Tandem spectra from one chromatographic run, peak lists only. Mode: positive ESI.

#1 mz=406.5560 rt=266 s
120.091[44] | 130.065[39] | 141.105[38] | 201.123[78] | 230.928[37] | 232.891[34] | 284.135[38] | 292.870[44] | 292.897[40] | 294.893[41] | 304.179[34] | 317.902[43] | 323.230[39] | 323.856[57] | 325.911[48] | 328.391[36] | 340.882[39] | 357.414[34] | 357.885[35] | 358.363[52] | 363.365[46] | 366.203[100] | 377.665[34] | 379.675[43] | 380.195[51] | 388.223[56] | 389.209[51] | 389.710[40]

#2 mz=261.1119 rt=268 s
88.955[20] | 97.996[18] | 101.948[20] | 115.972[21] | 116.996[19] | 118.933[23] | 124.972[19] | 140.031[22] | 145.947[21] | 153.955[26] | 163.968[20] | 180.902[20] | 182.986[28] | 198.962[21] | 200.930[89] | 202.919[36] | 207.146[20] | 208.937[23] | 210.921[20] | 218.937[43] | 219.944[33] | 226.893[19] | 230.938[21] | 231.921[21] | 234.948[27] | 236.948[100] | 237.947[29] | 255.946[24]

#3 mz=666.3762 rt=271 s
120.080[33] | 173.132[42] | 197.130[38] | 201.078[39] | 229.077[35] | 231.171[35] | 233.132[35] | 246.090[100] | 359.176[61] | 360.197[45] | 370.222[35] | 437.279[44] | 443.301[37] | 458.271[39] | 464.332[35] | 509.761[36] | 527.290[35] | 549.799[39] | 555.850[36] | 562.367[38] | 572.332[38] | 572.741[38] | 581.749[35] | 596.263[34] | 604.617[49] | 608.347[79] | 657.362[42] | 664.864[46]

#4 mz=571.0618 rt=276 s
104.055[24] | 118.088[25] | 120.084[26] | 129.054[21] | 135.007[26] | 136.075[21] | 187.147[21] | 197.130[25] | 213.086[27] | 217.139[100] | 316.148[21] | 318.115[26] | 427.887[23] | 439.850[26] | 451.488[23] | 456.169[25] | 464.843[24] | 467.769[26] | 487.779[22] | 491.875[34] | 506.825[27] | 507.508[23] | 507.840[24] | 511.195[22] | 528.483[23] | 536.336[21] | 541.839[22] | 565.822[28]

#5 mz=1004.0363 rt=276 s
126.054[26] | 229.159[19] | 275.094[34] | 279.145[21] | 292.111[14] | 358.133[13] | 385.229[20] | 414.223[12] | 456.858[23] | 463.269[20] | 472.244[30] | 515.267[23] | 618.768[23] | 635.308[19] | 736.432[7] | 776.214[12] | 789.914[19] | 792.691[18] | 798.220[28] | 798.417[28] | 837.875[26] | 854.332[29] | 867.999[22] | 892.401[30] | 944.005[100] | 944.245[8] | 945.005[33] | 945.988[13]

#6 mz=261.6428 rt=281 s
99.954[23] | 133.984[23] | 134.942[22] | 144.002[21] | 144.922[28] | 162.940[24] | 163.963[28] | 165.977[26] | 169.928[20] | 176.923[22] | 180.015[28] | 198.962[24] | 200.925[37] | 201.922[22] | 203.042[21] | 203.919[21] | 204.932[21] | 209.954[27] | 218.942[38] | 224.915[31] | 226.914[24] | 230.932[26] | 236.949[100] | 237.939[21] | 243.947[20] | 244.134[28] | 254.964[30] | 259.970[22]

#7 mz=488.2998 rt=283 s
141.074[31] | 172.964[41] | 232.934[36] | 294.901[46] | 300.911[34] | 304.863[37] | 306.189[27] | 321.900[38] | 323.662[30] | 332.868[30] | 352.828[34] | 354.923[43] | 368.882[28] | 386.339[43] | 388.850[43] | 396.323[28] | 406.832[28] | 409.002[37] | 410.892[40] | 412.831[32] | 420.337[38] | 428.842[33] | 428.870[30] | 430.340[29] | 433.842[41] | 459.328[27] | 467.670[54] | 488.304[100]

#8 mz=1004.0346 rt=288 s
143.117[22] | 172.125[23] | 233.119[13] | 284.129[21] | 299.143[13] | 301.215[14] | 344.190[20] | 412.212[24] | 600.367[14] | 613.364[20] | 749.708[18] | 793.610[12] | 799.328[26] | 827.709[24] | 837.926[31] | 856.632[15] | 865.555[15] | 879.706[15] | 887.604[17] | 890.072[16] | 900.637[19] | 913.536[21] | 926.314[22] | 926.599[13] | 943.998[100] | 945.007[25] | 949.481[13] | 985.007[17]

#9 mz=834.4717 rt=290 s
213.109[39] | 231.106[31] | 234.129[28] | 308.212[39] | 322.142[61] | 323.151[36] | 324.164[32] | 390.180[39] | 391.185[34] | 450.246[100] | 519.227[27] | 540.885[27] | 542.284[39] | 543.350[28] | 563.329[60] | 624.783[35] | 644.026[32] | 650.761[41] | 662.885[34] | 663.387[28] | 667.314[28] | 731.747[33] | 740.754[32] | 740.803[35] | 751.671[29] | 775.499[39] | 779.383[32] | 796.697[28]

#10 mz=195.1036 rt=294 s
97.992[56] | 101.950[56] | 106.064[46] | 110.086[40] | 111.944[50] | 130.069[18] | 131.951[26] | 134.945[76] | 135.941[36] | 136.058[46] | 138.954[100] | 146.964[31] | 152.958[56] | 153.040[58] | 155.884[49] | 156.185[40] | 156.962[49] | 158.106[46] | 158.968[32] | 159.956[51] | 161.964[83] | 174.977[38] | 176.928[36] | 177.013[28] | 178.954[53] | 187.940[43] | 191.942[59] | 192.961[45]

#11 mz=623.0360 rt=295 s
119.050[38] | 120.060[37] | 126.945[31] | 129.104[35] | 235.123[30] | 246.125[34] | 329.146[34] | 339.278[31] | 349.181[38] | 352.865[28] | 395.096[35] | 398.871[37] | 408.109[29] | 416.958[29] | 454.135[39] | 456.807[28] | 468.794[35] | 472.832[27] | 477.994[28] | 482.833[34] | 483.332[27] | 500.743[31] | 506.970[37] | 538.269[29] | 540.008[27] | 542.298[29] | 601.319[33] | 623.031[100]

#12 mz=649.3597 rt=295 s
104.055[29] | 119.085[28] | 136.078[28] | 152.074[28] | 172.116[28] | 215.136[37] | 217.137[49] | 218.144[29] | 231.101[30] | 245.137[100] | 264.150[28] | 346.186[28] | 426.760[28] | 426.854[31] | 435.848[29] | 455.268[29] | 457.330[30] | 493.775[28] | 496.503[28] | 504.768[30] | 514.788[51] | 536.313[30] | 541.283[28] | 547.296[30] | 577.882[28] | 598.326[30] | 602.935[31] | 626.366[28]

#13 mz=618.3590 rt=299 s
160.097[69] | 162.082[76] | 197.119[73] | 231.170[57] | 243.109[57] | 291.907[53] | 324.067[59] | 390.182[75] | 398.863[69] | 399.877[100] | 401.837[75] | 426.344[73] | 428.851[64] | 454.882[68] | 457.206[80] | 462.875[61] | 481.356[63] | 483.809[96] | 487.814[57] | 493.366[60] | 494.306[71] | 500.079[92] | 500.253[57] | 503.282[81] | 504.280[63] | 504.513[57] | 582.820[59] | 602.407[56]

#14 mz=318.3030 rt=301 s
88.077[4] | 102.089[4] | 106.086[16] | 114.093[21] | 118.088[9] | 127.005[4] | 132.104[100] | 133.107[16] | 150.114[100] | 151.117[7] | 194.909[10] | 213.952[4] | 230.248[4] | 233.895[4] | 242.250[23] | 243.251[10] | 256.269[14] | 257.265[7] | 258.990[4] | 260.915[4] | 272.276[4] | 274.277[51] | 275.281[8] | 278.904[6] | 287.176[4] | 289.904[4] | 296.916[7] | 318.304[69]

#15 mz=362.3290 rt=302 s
96.079[35] | 132.102[100] | 162.118[30] | 176.127[34] | 194.139[45] | 195.143[30] | 218.897[29] | 228.021[32] | 248.168[29] | 251.897[35] | 252.912[29] | 253.067[31] | 256.879[44] | 270.891[30] | 270.921[29] | 274.283[45] | 276.869[30] | 284.879[44] | 285.894[33] | 290.043[32] | 292.909[42] | 295.088[29] | 312.883[32] | 319.889[35] | 322.389[29] | 328.373[30] | 329.891[29] | 362.332[70]

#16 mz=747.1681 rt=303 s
182.096[42] | 187.106[31] | 199.169[42] | 203.067[36] | 203.135[36] | 232.078[28] | 258.725[33] | 283.136[100] | 375.680[34] | 382.196[31] | 484.821[48] | 556.277[33] | 556.817[27] | 557.822[42] | 563.241[26] | 568.078[34] | 599.280[49] | 602.793[31] | 609.241[31] | 629.308[45] | 641.262[31] | 644.021[26] | 649.680[31] | 666.744[34] | 672.718[38] | 682.125[31] | 683.420[38] | 726.684[31]

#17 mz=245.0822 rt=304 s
109.105[38] | 115.052[41] | 130.083[33] | 133.979[25] | 138.966[30] | 139.888[24] | 145.964[29] | 153.950[31] | 163.008[22] | 167.017[22] | 177.899[25] | 186.954[20] | 187.030[36] | 191.942[29] | 194.909[28] | 196.923[13] | 199.957[24] | 200.923[26] | 202.880[29] | 203.919[30] | 211.948[37] | 212.920[24] | 218.891[20] | 228.954[15] | 230.935[26] | 239.936[100] | 240.938[37] | 242.746[29]

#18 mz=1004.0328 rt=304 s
190.055[48] | 298.139[35] | 300.201[35] | 357.140[26] | 401.215[30] | 722.382[45] | 729.385[35] | 745.050[46] | 760.706[37] | 767.544[25] | 781.168[45] | 781.624[32] | 809.352[27] | 822.661[36] | 834.180[31] | 848.630[31] | 855.147[31] | 865.192[26] | 865.696[36] | 876.604[38] | 885.483[27] | 890.227[48] | 919.633[27] | 944.016[91] | 945.002[38] | 945.017[100] | 945.126[30] | 946.086[45]

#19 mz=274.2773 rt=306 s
88.077[10] | 102.091[45] | 106.088[51] | 131.001[10] | 140.916[19] | 158.931[10] | 165.890[11] | 173.942[9] | 174.930[10] | 174.991[9] | 176.897[9] | 177.093[10] | 182.940[10] | 185.921[11] | 192.941[10] | 194.908[9] | 198.962[10] | 207.897[9] | 212.920[11] | 223.943[11] | 234.956[21] | 248.934[10] | 251.904[9] | 252.922[11] | 256.265[47] | 269.923[11] | 272.203[9] | 274.275[100]

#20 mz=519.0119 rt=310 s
161.022[33] | 201.047[37] | 336.370[41] | 343.319[37] | 386.441[33] | 402.360[45] | 409.169[100] | 409.328[39] | 411.181[31] | 419.925[34] | 424.481[36] | 424.833[37] | 424.992[30] | 426.866[30] | 438.958[39] | 449.473[35] | 451.498[93] | 452.355[39] | 453.970[32] | 457.808[34] | 464.826[32] | 480.483[37] | 484.790[31] | 498.478[31] | 498.510[34] | 499.021[31] | 500.818[36] | 507.517[42]

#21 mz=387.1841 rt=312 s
104.061[32] | 105.071[100] | 106.074[24] | 111.044[25] | 121.063[26] | 122.073[26] | 135.083[24] | 173.032[26] | 214.923[27] | 230.929[28] | 246.078[26] | 261.926[30] | 270.914[26] | 281.899[33] | 294.869[27] | 294.921[32] | 299.908[34] | 310.910[24] | 314.868[30] | 325.046[32] | 327.905[26] | 328.894[30] | 331.211[27] | 335.360[30] | 335.721[26] | 341.235[26] | 341.864[29] | 368.890[26]

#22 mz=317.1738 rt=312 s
120.088[39] | 158.931[50] | 176.912[42] | 176.937[38] | 186.922[39] | 191.901[49] | 202.857[35] | 205.927[43] | 206.940[37] | 207.888[46] | 211.937[65] | 214.876[39] | 216.953[38] | 218.921[38] | 230.921[37] | 235.926[41] | 244.912[54] | 251.914[40] | 260.919[41] | 261.903[38] | 262.884[42] | 267.919[38] | 272.942[41] | 275.916[40] | 278.897[35] | 278.926[100] | 296.920[44] | 302.145[47]

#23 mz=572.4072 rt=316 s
129.103[100] | 129.161[29] | 171.110[25] | 186.123[51] | 216.132[25] | 238.129[26] | 287.183[25] | 294.289[30] | 294.914[34] | 305.190[59] | 321.214[24] | 330.852[28] | 340.081[39] | 368.978[27] | 369.269[30] | 400.116[36] | 432.142[36] | 437.196[25] | 437.345[28] | 447.324[25] | 449.321[28] | 453.359[28] | 457.802[25] | 483.365[39] | 486.861[26] | 510.809[25] | 511.772[30] | 570.324[24]

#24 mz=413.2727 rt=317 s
98.986[22] | 100.920[26] | 107.089[26] | 111.051[25] | 113.075[26] | 119.085[100] | 135.085[40] | 135.945[26] | 136.075[28] | 176.981[29] | 256.887[22] | 292.910[23] | 314.861[31] | 321.389[23] | 332.866[23] | 334.862[51] | 341.147[31] | 352.871[58] | 355.010[24] | 359.883[23] | 360.881[24] | 364.861[32] | 370.887[32] | 372.890[27] | 375.899[27] | 388.893[24] | 390.894[23] | 391.870[23]

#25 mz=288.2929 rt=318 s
93.075[26] | 106.086[100] | 119.993[20] | 134.940[31] | 154.984[21] | 167.973[19] | 198.917[23] | 198.936[28] | 200.918[19] | 201.946[19] | 202.906[26] | 202.940[24] | 203.940[25] | 204.027[23] | 210.927[22] | 212.923[35] | 213.938[33] | 214.241[24] | 218.947[29] | 221.937[34] | 227.100[26] | 230.929[33] | 232.934[22] | 234.958[24] | 238.870[21] | 254.948[29] | 259.914[20] | 270.957[27]

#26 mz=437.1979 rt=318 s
227.064[17] | 238.735[21] | 266.942[25] | 273.851[19] | 275.014[31] | 294.907[16] | 295.865[20] | 302.169[20] | 303.842[17] | 309.905[27] | 317.892[21] | 320.918[16] | 327.386[27] | 329.904[20] | 332.901[22] | 339.850[20] | 340.889[17] | 342.884[17] | 344.832[29] | 345.946[21] | 348.884[24] | 350.879[16] | 354.841[19] | 358.898[18] | 374.908[18] | 381.869[18] | 398.350[21] | 437.200[100]

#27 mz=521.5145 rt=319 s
184.081[57] | 258.062[42] | 277.174[42] | 294.234[42] | 333.391[40] | 366.894[41] | 369.847[49] | 370.885[46] | 395.982[46] | 405.484[43] | 406.820[58] | 418.841[55] | 419.885[43] | 424.809[49] | 427.969[46] | 428.323[44] | 442.492[48] | 442.861[55] | 451.508[41] | 452.258[86] | 457.841[41] | 458.809[48] | 459.094[43] | 460.510[41] | 462.875[55] | 464.096[41] | 480.475[46] | 498.503[100]

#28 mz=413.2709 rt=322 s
147.112[37] | 163.940[33] | 171.004[28] | 186.128[29] | 204.135[29] | 223.967[36] | 240.238[28] | 274.905[66] | 292.909[33] | 294.866[31] | 294.907[38] | 311.168[35] | 320.391[32] | 333.903[33] | 334.864[100] | 334.919[35] | 352.875[45] | 353.877[36] | 355.873[45] | 357.870[42] | 360.873[28] | 370.886[98] | 372.890[58] | 373.876[36] | 386.887[29] | 388.291[36] | 388.903[37] | 413.271[76]

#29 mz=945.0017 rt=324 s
47.941[35] | 231.173[73] | 242.114[76] | 257.130[45] | 274.104[61] | 313.144[79] | 342.247[73] | 432.233[19] | 450.254[56] | 513.561[10] | 615.051[35] | 700.354[47] | 709.347[100] | 750.754[53] | 788.651[61] | 796.663[32] | 806.688[52] | 816.672[48] | 836.711[44] | 838.537[69] | 844.952[19] | 857.628[31] | 863.613[61] | 886.667[73] | 920.201[44] | 942.723[19] | 944.996[58]

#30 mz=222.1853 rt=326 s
101.948[27] | 116.930[28] | 118.946[26] | 120.951[36] | 122.018[31] | 122.958[35] | 127.010[29] | 134.943[26] | 135.090[32] | 136.947[25] | 140.961[51] | 145.013[32] | 148.968[34] | 151.963[25] | 152.956[34] | 158.972[29] | 169.923[28] | 171.958[24] | 174.946[29] | 174.996[34] | 176.984[100] | 178.914[30] | 188.982[26] | 191.937[30] | 194.915[29] | 194.993[24] | 200.954[41] | 202.869[29]

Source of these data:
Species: Homo sapiens
Instrument: maXis
This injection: extract: ethyl acetate then methanol; clinical group: cystic fibrosis; method: Bruker maXis qTOF, positive mode, LC-MS/MS; material: sputum
Data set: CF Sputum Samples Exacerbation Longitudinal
